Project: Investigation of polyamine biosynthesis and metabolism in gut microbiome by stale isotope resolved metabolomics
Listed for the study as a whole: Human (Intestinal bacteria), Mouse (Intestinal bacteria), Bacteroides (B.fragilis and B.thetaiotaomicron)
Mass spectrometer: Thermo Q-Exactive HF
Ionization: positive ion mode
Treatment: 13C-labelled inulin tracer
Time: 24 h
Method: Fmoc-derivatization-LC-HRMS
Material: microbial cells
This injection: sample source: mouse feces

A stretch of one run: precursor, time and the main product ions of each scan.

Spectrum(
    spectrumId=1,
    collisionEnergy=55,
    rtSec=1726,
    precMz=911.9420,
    moz=np.array([74.0160, 100.9869, 122.9879, 162.0647, 191.1453, 214.1488, 526.1234, 573.9050, 642.4809, 746.9827]),
    i=np.array([77, 77, 78, 83, 82, 87, 82, 92, 85, 100])
)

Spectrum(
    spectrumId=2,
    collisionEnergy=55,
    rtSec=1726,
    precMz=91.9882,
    moz=np.array([59.0064, 60.0025, 63.0641, 66.8928, 70.0241, 75.9811, 87.9013, 89.8890]),
    i=np.array([79, 72, 75, 97, 81, 80, 97, 100])
)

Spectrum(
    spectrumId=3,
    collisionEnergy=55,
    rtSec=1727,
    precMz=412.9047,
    moz=np.array([54.8108, 56.5087, 60.7389, 66.6098, 85.5607, 90.8086, 108.9546, 135.1150, 171.0459, 176.3503]),
    i=np.array([94, 75, 91, 93, 98, 88, 88, 91, 96, 100])
)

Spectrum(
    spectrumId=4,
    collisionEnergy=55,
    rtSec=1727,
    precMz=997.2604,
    moz=np.array([101.9823, 101.9888, 164.9301, 227.1230, 343.0220, 433.7655, 578.0271]),
    i=np.array([95, 76, 79, 73, 94, 85, 100])
)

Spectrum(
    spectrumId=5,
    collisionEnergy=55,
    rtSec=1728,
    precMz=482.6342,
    moz=np.array([71.3055, 74.8358, 98.2447, 104.2368, 131.2990, 185.6326, 194.7215, 237.0701, 402.7837, 463.6013]),
    i=np.array([57, 71, 61, 63, 68, 86, 64, 100, 83, 73])
)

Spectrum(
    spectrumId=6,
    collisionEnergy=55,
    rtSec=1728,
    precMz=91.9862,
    moz=np.array([55.3577, 60.2586, 71.0611, 75.2315, 89.1607]),
    i=np.array([90, 90, 98, 86, 100])
)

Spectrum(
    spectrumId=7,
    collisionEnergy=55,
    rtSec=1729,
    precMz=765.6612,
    moz=np.array([56.9394, 72.0236, 81.0794, 102.9453, 109.9095, 331.8967, 369.4234, 474.2219]),
    i=np.array([78, 77, 81, 89, 100, 94, 93, 85])
)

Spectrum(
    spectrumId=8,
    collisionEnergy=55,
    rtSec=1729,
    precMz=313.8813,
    moz=np.array([53.0047, 80.9633, 81.9082, 107.1298, 304.7852]),
    i=np.array([83, 91, 87, 100, 96])
)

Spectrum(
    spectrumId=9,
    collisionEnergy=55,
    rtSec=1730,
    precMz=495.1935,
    moz=np.array([66.0970, 155.2049, 165.9613, 185.9692, 198.2186]),
    i=np.array([91, 100, 99, 98, 98])
)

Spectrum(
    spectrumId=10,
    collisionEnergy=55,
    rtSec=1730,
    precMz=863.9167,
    moz=np.array([152.9356, 191.5567, 589.7393, 665.3959]),
    i=np.array([82, 88, 100, 87])
)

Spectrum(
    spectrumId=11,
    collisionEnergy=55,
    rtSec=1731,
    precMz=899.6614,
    moz=np.array([62.4821, 80.2214, 84.9750, 85.6748, 131.3719, 589.1192]),
    i=np.array([94, 89, 91, 85, 85, 100])
)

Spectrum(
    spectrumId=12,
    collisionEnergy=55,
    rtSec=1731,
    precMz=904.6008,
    moz=np.array([76.0728, 201.1400, 240.7590, 661.9594, 676.0593]),
    i=np.array([70, 100, 82, 99, 92])
)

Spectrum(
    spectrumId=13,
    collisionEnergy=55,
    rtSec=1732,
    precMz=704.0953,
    moz=np.array([79.1048, 175.1014, 286.7832, 559.0362]),
    i=np.array([89, 85, 87, 100])
)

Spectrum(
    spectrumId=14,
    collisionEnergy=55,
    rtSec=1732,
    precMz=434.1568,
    moz=np.array([64.2009, 67.2087, 77.3337, 102.9350, 125.1628, 218.9692]),
    i=np.array([77, 77, 76, 76, 77, 100])
)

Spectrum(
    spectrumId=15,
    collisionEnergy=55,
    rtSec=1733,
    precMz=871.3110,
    moz=np.array([63.4318, 67.7972, 76.6671, 157.5344, 167.5814, 176.9654, 221.1091, 238.6576, 313.3346]),
    i=np.array([96, 84, 80, 90, 93, 90, 83, 87, 100])
)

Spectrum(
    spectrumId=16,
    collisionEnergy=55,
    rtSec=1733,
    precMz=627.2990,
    moz=np.array([117.9139, 146.9890, 352.2133, 462.3457]),
    i=np.array([85, 92, 81, 100])
)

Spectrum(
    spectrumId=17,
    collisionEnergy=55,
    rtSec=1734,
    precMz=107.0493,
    moz=np.array([51.8062, 52.1414, 53.5160, 66.9387, 74.2615, 74.4067, 76.6753, 77.6806, 78.9434, 91.9833]),
    i=np.array([76, 78, 82, 84, 96, 91, 88, 98, 81, 100])
)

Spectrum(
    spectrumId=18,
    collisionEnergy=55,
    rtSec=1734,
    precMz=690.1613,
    moz=np.array([147.8642, 155.8636, 195.0913, 354.2776, 376.6819]),
    i=np.array([92, 83, 90, 98, 100])
)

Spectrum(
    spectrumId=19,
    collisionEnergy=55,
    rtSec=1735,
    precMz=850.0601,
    moz=np.array([80.0457, 81.0030, 90.9349, 242.0721, 513.8735, 614.1335]),
    i=np.array([64, 76, 74, 83, 87, 100])
)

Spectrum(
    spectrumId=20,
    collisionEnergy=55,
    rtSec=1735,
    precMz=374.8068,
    moz=np.array([99.0066, 103.8797, 159.9655, 194.8636, 265.1266, 279.1676, 350.2650]),
    i=np.array([78, 81, 100, 94, 93, 80, 100])
)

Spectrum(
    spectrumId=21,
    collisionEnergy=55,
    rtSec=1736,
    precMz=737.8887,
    moz=np.array([95.1097, 167.9892, 190.8634, 197.9740, 255.8208, 344.1841]),
    i=np.array([94, 91, 93, 100, 97, 89])
)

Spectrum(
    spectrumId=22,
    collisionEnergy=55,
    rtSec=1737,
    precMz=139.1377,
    moz=np.array([60.6504, 63.3164, 77.2575, 81.5518, 81.9806]),
    i=np.array([69, 96, 100, 89, 99])
)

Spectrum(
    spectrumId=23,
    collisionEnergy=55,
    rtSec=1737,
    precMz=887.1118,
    moz=np.array([134.0298, 183.8677, 208.9606, 222.0504, 235.8337, 330.1340, 492.6976, 501.1265, 602.8743]),
    i=np.array([100, 81, 82, 78, 91, 89, 90, 88, 92])
)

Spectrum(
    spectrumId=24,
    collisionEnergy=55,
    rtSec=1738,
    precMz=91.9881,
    moz=np.array([51.1683, 60.6093, 61.7746, 70.2142, 73.3216]),
    i=np.array([89, 87, 94, 100, 95])
)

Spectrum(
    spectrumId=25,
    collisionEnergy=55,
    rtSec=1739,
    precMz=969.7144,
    moz=np.array([81.9710, 90.9383, 208.1775, 448.1568]),
    i=np.array([82, 78, 92, 100])
)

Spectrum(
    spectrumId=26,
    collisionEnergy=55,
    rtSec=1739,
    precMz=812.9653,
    moz=np.array([57.9044, 81.9342, 82.0639, 173.8450, 514.7485, 517.2048]),
    i=np.array([100, 81, 78, 86, 93, 89])
)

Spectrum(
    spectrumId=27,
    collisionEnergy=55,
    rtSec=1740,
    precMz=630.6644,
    moz=np.array([93.8733, 96.0311, 100.9605, 132.1482, 197.1546, 260.9979, 309.0729, 375.4396, 567.1226, 597.0464]),
    i=np.array([67, 84, 76, 77, 83, 78, 72, 87, 100, 95])
)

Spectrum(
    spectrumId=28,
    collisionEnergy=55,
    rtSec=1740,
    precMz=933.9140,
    moz=np.array([144.8622, 202.0596, 280.1786, 435.9036, 572.0024, 910.2835]),
    i=np.array([92, 87, 97, 92, 100, 98])
)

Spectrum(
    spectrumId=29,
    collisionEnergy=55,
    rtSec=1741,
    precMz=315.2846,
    moz=np.array([58.0136, 65.4689, 67.2703, 73.7189, 136.4135, 138.8785, 176.1262, 189.5686]),
    i=np.array([72, 78, 70, 100, 99, 84, 85, 89])
)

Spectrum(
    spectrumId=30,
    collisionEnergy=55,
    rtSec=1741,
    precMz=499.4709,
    moz=np.array([51.4918, 54.0010, 55.9807, 59.8570, 61.1211, 73.6035, 94.2861, 239.5864]),
    i=np.array([73, 77, 79, 85, 98, 82, 83, 100])
)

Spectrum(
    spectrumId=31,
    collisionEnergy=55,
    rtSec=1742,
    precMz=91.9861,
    moz=np.array([51.8123, 63.7552, 80.3612, 82.7857]),
    i=np.array([86, 97, 95, 100])
)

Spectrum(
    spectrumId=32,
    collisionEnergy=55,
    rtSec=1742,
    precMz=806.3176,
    moz=np.array([66.9543, 90.9705, 141.8275, 234.8772, 731.1874]),
    i=np.array([69, 78, 79, 100, 83])
)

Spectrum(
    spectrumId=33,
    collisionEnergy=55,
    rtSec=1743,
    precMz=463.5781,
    moz=np.array([51.4029, 54.4823, 59.4270, 62.2104, 64.2356, 111.2812, 195.0053, 276.0101, 285.0950, 295.4608, 303.3919]),
    i=np.array([89, 74, 97, 76, 83, 99, 93, 92, 98, 100, 93])
)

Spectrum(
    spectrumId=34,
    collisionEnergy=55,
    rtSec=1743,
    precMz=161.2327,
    moz=np.array([51.6424, 55.9171, 57.3359, 66.8774]),
    i=np.array([100, 91, 98, 98])
)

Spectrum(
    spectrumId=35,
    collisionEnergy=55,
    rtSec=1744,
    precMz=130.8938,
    moz=np.array([53.5462, 64.0936, 66.8319, 79.1247, 82.8485, 117.6244]),
    i=np.array([69, 72, 75, 90, 78, 100])
)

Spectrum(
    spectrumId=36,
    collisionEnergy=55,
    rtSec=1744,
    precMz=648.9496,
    moz=np.array([56.5832, 57.4206, 58.4693, 58.4878, 59.0564, 66.7723, 99.4587, 166.5248, 171.5761, 174.7238, 177.1479, 201.5379, 268.5933]),
    i=np.array([75, 76, 73, 75, 85, 78, 81, 83, 87, 100, 84, 89, 84])
)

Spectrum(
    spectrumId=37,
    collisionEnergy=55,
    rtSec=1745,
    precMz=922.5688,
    moz=np.array([81.0309, 88.0598, 204.1413, 634.6442, 721.0266]),
    i=np.array([67, 64, 86, 79, 100])
)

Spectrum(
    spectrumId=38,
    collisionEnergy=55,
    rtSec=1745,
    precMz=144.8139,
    moz=np.array([51.1077, 54.1053, 80.0198, 82.7540, 90.9808, 95.4244, 119.2503, 124.9874]),
    i=np.array([87, 89, 84, 100, 89, 92, 85, 90])
)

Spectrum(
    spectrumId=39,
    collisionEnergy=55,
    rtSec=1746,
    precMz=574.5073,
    moz=np.array([89.0061, 94.1056, 201.0688, 311.3456, 529.2363]),
    i=np.array([83, 91, 99, 100, 96])
)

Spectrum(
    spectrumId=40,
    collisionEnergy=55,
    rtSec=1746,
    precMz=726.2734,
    moz=np.array([63.0663, 94.0373, 170.1008, 249.1283, 312.1733, 340.7016, 541.3582, 633.4777]),
    i=np.array([71, 81, 80, 85, 79, 98, 100, 88])
)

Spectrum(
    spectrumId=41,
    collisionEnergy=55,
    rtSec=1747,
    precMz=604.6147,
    moz=np.array([104.4624, 111.5170]),
    i=np.array([100, 84])
)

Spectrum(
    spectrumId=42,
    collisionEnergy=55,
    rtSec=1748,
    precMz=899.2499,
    moz=np.array([212.9769, 627.7543, 630.9263, 789.0459]),
    i=np.array([81, 94, 100, 91])
)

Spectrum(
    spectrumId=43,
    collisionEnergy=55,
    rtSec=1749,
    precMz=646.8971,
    moz=np.array([58.1804, 58.7479, 90.4333, 90.9144, 112.1820, 128.7236, 136.9150, 178.4631, 635.0516]),
    i=np.array([61, 83, 86, 65, 72, 83, 100, 82, 82])
)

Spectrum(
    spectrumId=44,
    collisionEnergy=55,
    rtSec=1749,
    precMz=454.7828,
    moz=np.array([50.8947, 57.0227, 74.9081, 148.0980, 206.1990, 256.2014]),
    i=np.array([65, 64, 67, 100, 93, 78])
)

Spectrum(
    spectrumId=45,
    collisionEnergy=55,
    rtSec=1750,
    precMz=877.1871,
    moz=np.array([61.2079, 77.1584, 203.7182, 236.2736, 349.1123, 538.5637]),
    i=np.array([85, 84, 100, 85, 86, 87])
)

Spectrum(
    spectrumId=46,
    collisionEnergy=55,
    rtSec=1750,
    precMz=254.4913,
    moz=np.array([54.1885, 67.3866, 74.7481, 109.5241, 118.3211, 140.6131, 144.9094, 205.7630]),
    i=np.array([73, 74, 79, 100, 90, 83, 90, 87])
)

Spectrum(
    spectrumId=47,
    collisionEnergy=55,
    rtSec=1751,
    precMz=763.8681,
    moz=np.array([67.3327, 67.4256, 75.2510, 75.3505, 75.7544, 79.1564, 108.1620, 138.5315, 160.9630, 168.4044, 173.1165, 305.5584, 528.7663]),
    i=np.array([69, 74, 100, 84, 81, 75, 89, 78, 75, 91, 82, 77, 88])
)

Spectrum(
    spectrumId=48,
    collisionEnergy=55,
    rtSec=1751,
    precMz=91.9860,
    moz=np.array([50.2912, 57.5021, 61.5199, 62.2164, 65.9003]),
    i=np.array([85, 88, 88, 88, 100])
)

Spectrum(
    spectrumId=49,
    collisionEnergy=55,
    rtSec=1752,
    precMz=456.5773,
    moz=np.array([262.6082, 357.3234, 390.1913, 415.6429]),
    i=np.array([82, 95, 93, 100])
)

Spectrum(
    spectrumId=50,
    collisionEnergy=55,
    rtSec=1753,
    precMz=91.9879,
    moz=np.array([56.2490, 71.1151, 82.1802]),
    i=np.array([79, 100, 94])
)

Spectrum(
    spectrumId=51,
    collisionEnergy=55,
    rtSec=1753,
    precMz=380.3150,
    moz=np.array([60.2019, 69.3315, 74.0104, 94.7454, 122.1741, 133.7239, 161.4460, 227.5263, 249.4034, 341.0366]),
    i=np.array([73, 96, 92, 72, 100, 75, 84, 87, 86, 99])
)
